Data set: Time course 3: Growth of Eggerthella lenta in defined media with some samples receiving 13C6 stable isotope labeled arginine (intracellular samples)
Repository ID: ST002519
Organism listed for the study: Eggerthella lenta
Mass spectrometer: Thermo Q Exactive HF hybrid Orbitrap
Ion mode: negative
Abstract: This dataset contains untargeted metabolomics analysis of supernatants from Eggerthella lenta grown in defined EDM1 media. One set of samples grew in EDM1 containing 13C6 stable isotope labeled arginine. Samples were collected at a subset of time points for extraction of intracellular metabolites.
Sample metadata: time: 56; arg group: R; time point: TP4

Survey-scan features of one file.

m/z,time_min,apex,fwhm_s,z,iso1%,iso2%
88.0041,9.20,2.7e4,46,-,-,-
73.2327,9.23,8.3e4,12,-,-,-
121.0295,9.23,6.4e4,103,-,-,-
97.2389,9.23,6.3e4,5,-,-,-
80.9634,9.23,6.2e4,9,-,-,-
782.8093,9.23,4.2e4,7,-,-,-
62.9640,9.23,3.6e4,9,-,-,-
79.9669,9.23,2.7e4,9,-,-,-
73.2314,9.24,1.1e5,11,-,-,-
152.0023,9.24,7.6e4,4,-,-,-
414.8464,9.24,7.4e4,10,-,-,-
392.9050,9.24,6.5e4,12,-,-,-
194.1825,9.24,2.9e4,10,-,-,-
97.7274,9.24,2.3e4,9,-,-,-
158.9254,9.25,1.6e5,9,-,-,-
130.0510,9.25,1.6e5,18,-,-,-
96.7013,9.25,6.5e4,4,-,-,-
88.0405,9.25,5.0e4,11,-,-,-
374.8385,9.25,4.4e4,9,-,-,-
203.1039,9.25,4.4e4,13,-,-,-
97.7258,9.25,3.0e4,10,-,-,-
132.9463,9.25,2.6e4,6,-,-,-
684.8320,9.26,1.1e5,9,-,-,-
610.8006,9.26,6.8e4,10,-,-,-
156.0125,9.26,3.4e4,17,-,-,-
78.9713,9.27,6.7e4,10,-,-,-
176.8912,9.27,6.6e4,8,-,-,-
293.0102,9.28,4.6e4,8,-,-,-
390.7588,9.28,2.0e4,6,-,-,-
640.7750,9.30,1.9e4,7,-,-,-
391.9054,9.30,1.7e4,6,-,-,-
194.9007,9.31,2.0e5,7,-,-,-
74.0248,9.31,2.4e4,7,-,-,-
508.9948,9.32,1.2e5,5,-,-,-
444.8200,9.32,9.7e4,9,-,-,-
608.8373,9.32,9.2e4,12,-,-,-
411.0178,9.32,5.9e4,5,-,-,-
606.9723,9.32,4.5e4,4,-,-,-
630.8190,9.32,3.0e4,8,-,-,-
532.8421,9.32,2.7e4,7,-,-,-
446.8205,9.32,2.6e4,7,-,-,-
334.8802,9.32,2.3e4,6,-,-,-
80.9749,9.32,2.0e4,7,-,-,-
544.7980,9.32,1.9e4,6,-,-,-
213.0735,9.32,1.6e4,6,-,-,-
510.8597,9.33,1.8e5,13,-,-,-
96.9758,9.33,7.6e4,5,-,-,-
292.8353,9.33,7.1e4,5,-,-,-
78.9467,9.33,6.2e4,5,-,-,-
608.9206,9.33,5.5e4,5,1,38,-
706.8138,9.33,4.8e4,12,-,-,-
112.9993,9.33,2.7e4,8,-,-,-
390.8708,9.33,2.6e4,7,-,-,-
642.7752,9.33,2.5e4,7,-,-,-
428.8568,9.33,1.9e4,4,-,-,-
96.9743,9.34,1.7e5,12,-,-,-
235.9262,9.34,2.5e4,5,-,-,-
212.0806,9.34,2.1e4,6,-,-,-
233.1547,9.34,1.9e4,3,-,-,-
254.9133,9.34,1.7e4,4,-,-,-
212.1332,9.34,1.6e4,3,-,-,-
238.8979,9.34,1.5e4,3,-,-,-
90.9877,9.36,6.4e4,9,-,-,-
198.8992,9.36,5.5e4,6,-,-,-
296.8203,9.36,5.3e4,6,-,-,-
259.8587,9.36,2.7e4,7,-,-,-
133.0507,9.36,1.9e4,5,-,-,-
357.8355,9.36,1.9e4,5,-,-,-
128.0088,9.36,1.4e4,7,-,-,-
335.8747,9.37,4.1e4,7,-,-,-
346.8431,9.37,3.5e4,6,-,-,-
741.9249,9.37,3.4e4,3,-,-,-
387.8464,9.37,2.9e4,7,-,-,-
414.8869,9.37,1.7e4,5,-,-,-
728.7960,9.37,1.7e4,5,-,-,-
113.9889,9.37,1.2e4,5,-,-,-
187.9419,9.38,1.4e5,5,-,-,-
237.8978,9.38,1.1e5,5,-,-,-
232.9315,9.38,8.2e4,5,-,-,-
229.9373,9.38,4.1e4,5,-,-,-
191.0198,9.38,3.7e4,7,-,-,-
216.8538,9.38,3.4e4,3,-,-,-
434.8645,9.38,2.1e4,4,-,-,-
132.8679,9.38,1.6e4,3,-,-,-
362.8756,9.39,2.0e4,3,-,-,-
233.9301,9.39,1.9e4,4,-,-,-
68.0142,9.39,1.8e4,6,-,-,-
128.9596,9.39,1.8e4,7,-,-,-
137.0356,9.39,1.8e4,5,-,-,-
128.0623,9.39,1.5e4,3,-,-,-
155.0593,9.41,5.9e4,7,-,-,-
172.4641,9.42,1.8e5,5,-,-,-
179.1246,9.42,1.7e5,5,-,-,-
173.7483,9.42,1.7e5,5,-,-,-
132.0797,9.42,1.6e5,5,-,-,-
328.1742,9.42,1.4e5,5,-,-,-
86.8045,9.42,1.1e5,3,-,-,-
132.9234,9.42,1.1e5,5,-,-,-
209.0814,9.42,9.0e4,5,-,-,-
741.4470,9.42,8.8e4,4,-,-,-
86.8061,9.42,8.0e4,4,-,-,-
98.3061,9.42,6.1e4,3,-,-,-
67.7711,9.42,3.9e4,5,-,-,-
112.0880,9.43,8.8e4,4,-,-,-
319.0349,9.43,7.2e4,4,-,-,-
63.0381,9.43,7.1e4,3,-,-,-
272.0780,9.43,4.4e4,5,-,-,-
114.0560,9.44,1.1e5,5,-,-,-
174.1505,9.45,1.2e5,4,-,-,-
98.9393,9.45,4.4e4,12,-,-,-
173.0903,9.47,1.8e5,2,-,-,-
236.1002,9.47,1.0e5,7,-,-,-
410.2126,9.47,3.4e4,3,-,-,-
93.0459,9.47,2.5e4,3,-,-,-
620.3083,9.48,9.5e4,7,-,-,-
120.0203,9.48,5.2e4,5,-,-,-
165.0404,9.49,1.2e5,12,-,-,-
154.0280,9.49,4.5e4,8,-,-,-
123.0088,9.49,2.4e4,6,-,-,-
130.0510,9.50,1.6e5,14,-,-,-
96.9660,9.50,5.9e4,12,-,-,-
179.0560,9.50,3.6e4,7,-,-,-
91.0302,9.50,2.6e4,10,-,-,-
118.9262,9.50,2.2e4,3,-,-,-
116.9959,9.50,1.5e4,9,-,-,-
717.2832,9.51,6.7e4,5,1,21,-
217.0580,9.51,3.5e4,5,-,-,-
132.0303,9.51,3.2e4,7,-,-,-
105.0194,9.51,2.9e4,6,-,-,-
115.0401,9.51,2.8e4,93,-,-,-
190.8886,9.51,2.5e4,5,-,-,-
739.2658,9.51,1.8e4,3,-,-,-
128.0378,9.51,1.4e4,8,-,-,-
187.0976,9.51,1.4e4,7,-,-,-
343.9954,9.51,1.3e4,12,-,-,-
188.8877,9.51,1.2e4,5,-,-,-
815.2596,9.52,3.8e4,4,-,-,-
332.0322,9.52,3.5e4,3,-,-,-
467.1757,9.52,2.3e4,6,-,-,-
145.0983,9.53,1.0e5,5,-,-,-
641.1481,9.53,9.3e4,7,1,17,-
109.0294,9.53,2.9e4,7,-,-,-
133.0143,9.53,2.7e4,9,-,-,-
728.2043,9.53,1.8e4,4,-,-,-
513.1808,9.53,1.4e4,3,-,-,-
117.9287,9.54,1.4e5,11,1,8,-
327.0330,9.54,7.1e4,3,-,-,-
739.1252,9.54,3.8e4,7,-,-,-
88.0405,9.54,3.5e4,139,-,-,-
243.0752,9.54,2.5e4,3,-,-,-
369.0585,9.56,1.9e5,9,1,8,-
252.0393,9.56,7.4e4,7,-,-,-
565.1525,9.56,3.4e4,6,-,-,-
663.1307,9.56,2.9e4,7,-,-,-
165.0193,9.56,1.4e4,16,-,-,-
520.9551,9.56,1.3e4,12,-,-,-
293.0635,9.57,6.9e4,15,-,-,-
391.0407,9.57,6.5e4,11,-,-,-
171.9106,9.57,2.5e4,4,-,-,-
761.1068,9.57,1.8e4,9,-,-,-
837.1026,9.57,1.6e4,5,-,-,-
231.9432,9.57,1.5e4,6,-,-,-
334.0773,9.58,2.0e4,9,-,-,-
194.8951,9.58,1.4e4,21,-,-,-
212.0163,9.58,1.3e4,7,-,-,-
96.9734,9.59,5.2e4,15,-,-,-
231.8641,9.59,2.3e4,7,-,-,-
96.9604,9.61,1.3e5,7,-,-,-
565.0128,9.61,7.4e4,7,-,-,-
489.0178,9.61,5.7e4,9,-,-,-
586.9951,9.61,3.8e4,13,-,-,-
68.0142,9.61,1.7e4,12,-,-,-
117.0421,9.61,1.5e4,15,-,-,-
662.9900,9.61,1.5e4,8,-,-,-
371.0065,9.61,1.3e4,8,-,-,-
88.9881,9.62,2.4e4,18,-,-,-
684.9724,9.62,2.2e4,8,-,-,-
158.9253,9.62,1.7e4,7,-,-,-
207.0148,9.62,1.5e4,13,-,-,-
422.9778,9.62,1.4e4,10,-,-,-
231.9442,9.64,1.8e4,17,-,-,-
362.8758,9.65,4.6e4,27,-,-,-
390.8708,9.65,2.9e4,33,-,-,-
91.0003,9.65,1.9e4,3,-,-,-
254.9136,9.65,1.3e4,19,-,-,-
197.8951,9.67,1.3e5,19,-,-,-
146.9236,9.67,1.1e5,9,-,-,-
178.8844,9.67,1.0e5,19,-,-,-
237.8978,9.67,7.9e4,18,-,-,-
210.9626,9.67,6.4e4,19,-,-,-
90.9883,9.67,5.7e4,5,-,-,-
198.8942,9.67,5.7e4,17,-,-,-
132.9463,9.67,3.5e4,20,-,-,-
200.8904,9.67,2.3e4,15,-,-,-
424.9785,9.67,2.2e4,11,-,-,-
116.9057,9.67,1.9e4,17,-,-,-
212.0200,9.67,1.7e4,20,-,-,-
134.9434,9.67,1.4e4,18,-,-,-
327.0015,9.67,1.4e4,12,-,-,-
321.0353,9.67,1.2e4,16,-,-,-
111.0200,9.68,1.8e5,73,-,-,-
192.9289,9.68,1.5e5,11,-,-,-
114.9341,9.68,7.3e4,26,-,-,-
194.9245,9.68,5.8e4,10,-,-,-
148.9188,9.68,4.8e4,9,-,-,-
296.8718,9.68,4.5e4,12,-,-,-
348.8434,9.68,3.7e4,15,-,-,-
446.8206,9.68,3.7e4,16,-,-,-
132.8679,9.68,3.7e4,21,-,-,-
186.9340,9.68,3.3e4,37,-,-,-
196.9510,9.68,2.9e4,20,-,-,-
266.8825,9.68,2.1e4,13,-,-,-
174.9470,9.68,2.0e4,19,-,-,-
298.8674,9.68,1.9e4,11,-,-,-
148.9391,9.68,1.8e4,8,-,-,-
370.8255,9.68,1.7e4,13,-,-,-
448.8162,9.68,1.6e4,13,-,-,-
544.7976,9.68,1.5e4,10,-,-,-
522.9555,9.68,1.5e4,11,-,-,-
89.9258,9.68,1.3e4,5,-,-,-
277.8693,9.68,1.3e4,13,-,-,-
99.9258,9.69,6.3e4,20,-,-,-
92.9290,9.69,3.2e4,8,-,-,-
233.1548,9.69,1.6e4,25,-,-,-
250.8665,9.69,1.4e4,10,-,-,-
154.9051,9.71,2.3e4,15,-,-,-
385.0386,9.71,2.2e4,4,-,-,-
318.8539,9.71,1.7e4,15,-,-,-
357.0437,9.73,9.6e4,4,1,12,-
194.9005,9.74,6.3e4,19,-,-,-
390.9008,9.74,4.1e4,17,-,-,-
444.8202,9.74,3.5e4,18,-,-,-
231.9940,9.74,2.3e4,5,-,-,-
231.9455,9.74,1.7e4,13,-,-,-
363.8764,9.74,1.5e4,16,-,-,-
212.1297,9.74,1.4e4,6,-,-,-
193.0701,9.74,1.3e4,32,-,-,-
257.8568,9.74,1.3e4,14,-,-,-
96.9516,9.75,7.6e4,6,-,-,-
117.0217,9.75,1.6e4,12,-,-,-
136.8629,9.75,1.4e4,19,-,-,-
412.8828,9.78,1.4e5,19,-,-,-
510.8600,9.78,3.9e4,14,-,-,-
231.8697,9.78,2.6e4,18,-,-,-
253.0326,9.78,2.1e4,4,-,-,-
414.8312,9.78,1.8e4,13,-,-,-
564.7792,9.78,1.5e4,13,-,-,-
566.7797,9.78,1.4e4,13,-,-,-
368.8250,9.78,1.3e4,10,-,-,-
314.9057,9.79,1.9e5,19,-,-,-
294.8717,9.79,5.9e4,15,1,9,-
336.8877,9.79,5.6e4,14,-,-,-
468.8026,9.79,2.0e4,14,-,-,-
135.8948,9.79,1.5e4,8,-,-,-
164.9571,9.80,1.2e5,19,-,-,-
134.8947,9.80,1.1e5,16,-,-,-
161.9137,9.80,1.1e5,16,-,-,-
179.8922,9.80,4.1e4,16,-,-,-
118.9269,9.80,3.8e4,24,-,-,-
346.8431,9.80,3.5e4,14,-,-,-
153.8686,9.80,2.6e4,11,-,-,-
259.8587,9.80,2.4e4,16,-,-,-
134.8652,9.80,2.0e4,20,-,-,-
198.8993,9.80,1.6e4,21,-,-,-
155.8657,9.80,1.5e4,9,-,-,-
196.9448,9.80,1.4e4,20,-,-,-
113.0075,9.80,1.3e4,39,-,-,-
226.9278,9.80,1.2e4,14,-,-,-
216.9286,9.82,1.9e5,19,-,-,-
198.9178,9.82,3.0e4,19,-,-,-
112.9373,9.82,3.0e4,4,-,-,-
350.8390,9.82,1.3e4,16,-,-,-
181.9473,9.83,3.6e4,14,-,-,-
284.9161,9.83,3.5e4,11,-,-,-
532.8422,9.83,3.3e4,13,-,-,-
466.8021,9.83,1.8e4,9,-,-,-
270.9891,9.83,1.8e4,5,-,-,-
630.8187,9.83,1.6e4,10,-,-,-
554.8238,9.83,1.3e4,10,-,-,-
296.8202,9.84,5.4e4,10,1,25,12
434.8649,9.84,4.2e4,14,-,-,-
316.8538,9.84,3.5e4,13,-,-,-
387.0544,9.84,2.9e4,5,-,-,-
98.9392,9.84,2.9e4,11,-,-,-
214.8595,9.84,1.4e4,10,-,-,-
216.8539,9.86,8.9e4,15,-,-,-
146.9660,9.86,5.5e4,10,-,-,-
232.9449,9.86,2.0e4,10,-,-,-
264.8821,9.86,1.6e4,12,-,-,-
248.9220,9.87,8.7e4,21,1,12,-
299.9192,9.87,1.3e4,10,-,-,-
63.9926,9.87,1.2e4,18,-,-,-
194.9059,9.88,6.3e4,26,-,-,-
380.9582,9.88,1.7e4,3,-,-,-
102.9320,9.88,1.7e4,32,-,-,-
490.8907,9.88,1.3e4,3,-,-,-
358.9759,9.89,1.3e5,4,-,-,-
434.9708,9.89,8.1e4,4,-,-,-
456.9537,9.89,6.8e4,3,-,-,-
554.9302,9.89,3.2e4,3,-,-,-
392.9138,9.89,2.1e4,3,-,-,-
390.9137,9.89,2.0e4,3,-,-,-
488.8907,9.89,2.0e4,3,-,-,-
340.9408,9.89,1.8e4,3,-,-,-
116.9526,9.89,1.4e4,6,-,-,-
478.9349,9.89,1.3e4,3,-,-,-
338.9420,9.90,1.5e5,4,-,-,-
260.9987,9.90,1.2e5,4,-,-,-
191.0198,9.90,1.0e5,6,1,6,-
151.9845,9.90,6.2e4,3,-,-,-
74.0072,9.90,2.9e4,2,-,-,-
262.9945,9.90,1.4e4,3,-,-,-
358.9656,9.93,4.5e4,3,-,-,-
97.9595,9.94,1.5e5,4,-,-,-
99.9259,9.94,9.4e4,54,-,-,-
171.9106,9.94,2.7e4,12,-,-,-
164.9476,9.94,2.3e4,7,-,-,-
174.9375,9.94,1.9e4,4,-,-,-
96.6918,9.94,1.8e4,4,-,-,-
212.0169,9.94,1.5e4,34,-,-,-
249.9424,9.94,1.4e4,12,-,-,-
195.9270,9.95,1.8e5,3,-,-,-
260.8396,9.95,1.8e5,3,1,12,-
130.0510,9.95,1.6e5,6,-,-,-
179.8826,9.95,1.4e5,3,-,-,-
261.8357,9.95,1.3e5,3,-,-,-
176.9170,9.95,1.2e5,3,-,-,-
314.8774,9.95,9.1e4,3,-,-,-
276.8425,9.95,8.9e4,3,-,-,-
101.9338,9.95,8.3e4,58,-,-,-
257.8453,9.95,6.6e4,3,-,-,-
197.8855,9.95,5.6e4,5,-,-,-
79.9573,9.95,5.2e4,5,-,-,-
336.8591,9.95,5.0e4,3,-,-,-
218.9053,9.95,3.9e4,4,-,-,-
251.8676,9.95,3.7e4,3,-,-,-
251.9040,9.95,3.7e4,4,-,-,-
346.8143,9.95,2.7e4,3,-,-,-
111.9472,9.95,1.8e4,4,-,-,-
142.9442,9.95,1.8e4,8,-,-,-
189.9404,9.95,1.7e4,12,-,-,-
346.8242,9.95,1.5e4,6,-,-,-
180.8829,9.95,1.4e4,5,-,-,-
128.0083,9.95,1.2e4,57,-,-,-
237.8883,9.96,1.7e5,6,-,-,-
294.8624,9.96,8.9e4,6,1,10,-
233.9301,9.96,8.7e4,36,-,-,-
145.9237,9.96,8.0e4,64,-,-,-
153.8686,9.96,4.0e4,26,-,-,-
136.8917,9.96,3.7e4,29,-,-,-
145.9418,9.96,1.9e4,24,-,-,-
98.9491,9.96,1.7e4,40,-,-,-
112.0234,9.96,1.5e4,7,-,-,-
212.1309,9.96,1.5e4,22,-,-,-
216.9189,9.97,9.5e4,11,-,-,-
314.8867,9.97,3.6e4,6,-,-,-
336.8689,9.97,2.2e4,5,-,-,-
203.9369,9.97,1.3e4,23,-,-,-
229.9374,9.99,1.8e5,34,-,-,-
216.8539,9.99,1.2e5,19,-,-,-
134.8947,9.99,1.2e5,29,-,-,-
161.9137,9.99,1.1e5,25,-,-,-
188.9417,9.99,6.2e4,34,-,-,-
185.9475,9.99,3.0e4,33,-,-,-
155.8657,9.99,2.7e4,24,-,-,-
217.8542,9.99,2.6e4,12,-,-,-
157.9313,9.99,2.6e4,7,-,-,-
276.8517,9.99,2.1e4,6,-,-,-
429.0286,9.99,1.7e4,3,-,-,-
143.9520,9.99,1.4e4,21,-,-,-
314.8961,10.00,8.8e4,9,-,-,-
296.8203,10.00,4.3e4,10,-,-,-
259.8489,10.00,4.0e4,10,-,-,-
189.9318,10.00,2.2e4,32,-,-,-
412.8716,10.00,2.1e4,4,-,-,-
316.8444,10.00,2.0e4,12,-,-,-
336.8780,10.00,1.9e4,10,-,-,-
358.9764,10.00,1.6e4,6,-,-,-
292.9143,10.01,1.6e4,8,-,-,-
231.8711,10.01,1.4e4,5,-,-,-
117.0434,10.01,1.3e4,13,-,-,-
162.9139,10.04,1.6e4,37,-,-,-
181.9379,10.05,4.0e4,17,-,-,-
61.9798,10.05,2.3e4,13,-,-,-
116.9064,10.05,1.4e4,5,-,-,-
241.0921,10.05,1.3e4,22,-,-,-
179.8922,10.06,3.3e4,26,-,-,-
271.0816,10.06,1.6e4,21,-,-,-
117.9250,10.06,1.4e4,29,-,-,-
408.9683,10.06,1.3e4,6,-,-,-
248.9220,10.07,9.2e4,22,-,-,-
292.9237,10.07,6.9e4,20,-,-,-
412.8839,10.07,3.9e4,22,-,-,-
154.9050,10.08,1.2e4,19,-,-,-
314.9058,10.10,9.2e4,22,-,-,-
294.8716,10.10,3.3e4,29,-,-,-
444.8203,10.10,1.3e4,14,-,-,-
176.9360,10.11,1.0e5,25,-,-,-
115.9434,10.12,2.0e4,43,-,-,-
115.8989,10.12,1.7e4,13,-,-,-
